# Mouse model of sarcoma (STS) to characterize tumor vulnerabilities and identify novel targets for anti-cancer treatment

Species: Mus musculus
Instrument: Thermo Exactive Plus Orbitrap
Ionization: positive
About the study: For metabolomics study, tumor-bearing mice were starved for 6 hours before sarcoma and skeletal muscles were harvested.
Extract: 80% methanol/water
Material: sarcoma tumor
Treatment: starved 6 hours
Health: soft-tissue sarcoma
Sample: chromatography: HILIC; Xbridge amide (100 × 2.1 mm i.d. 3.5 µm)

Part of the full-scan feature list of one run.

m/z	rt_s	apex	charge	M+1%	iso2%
133.968	119	3.7e4	-	-	-
125.071	120	6.8e4	-	-	-
206.045	120	5.6e4	-	-	-
176.071	120	4.6e4	-	-	-
371.101	120	4.0e4	-	-	-
314.217	120	4.0e4	-	-	-
585.375	120	3.9e4	-	-	-
236.092	120	3.8e4	-	-	-
160.097	120	3.5e4	-	-	-
327.337	121	2.0e5	-	-	-
75.071	121	7.8e4	-	-	-
561.536	121	6.8e4	-	-	-
265.253	122	2.8e5	1	22	-
270.280	122	1.8e5	1	19	-
304.262	122	1.7e5	-	-	-
520.369	122	1.5e5	1	44	-
599.573	122	1.4e5	1	47	-
537.536	122	1.1e5	1	32	-
581.562	122	8.7e4	-	-	-
111.092	122	8.0e4	-	-	-
116.071	122	6.8e4	-	-	-
302.124	122	5.1e4	-	-	-
90.055	122	3.7e4	-	-	-
403.311	122	3.1e4	-	-	-
441.788	124	2.7e5	2	54	-
398.306	124	2.6e5	1	30	-
544.369	124	1.5e5	1	42	-
334.274	124	1.4e5	1	25	-
300.304	124	1.2e5	-	-	-
132.102	124	1.0e5	-	-	-
128.107	124	9.4e4	-	-	-
279.170	124	8.3e4	-	-	-
247.242	124	7.2e4	-	-	-
407.316	124	4.9e4	-	-	-
297.127	124	4.8e4	-	-	-
498.804	124	4.6e4	-	-	-
70.569	124	4.0e4	-	-	-
239.237	124	3.6e4	-	-	-
113.107	124	3.5e4	-	-	-
178.112	124	3.2e4	-	-	-
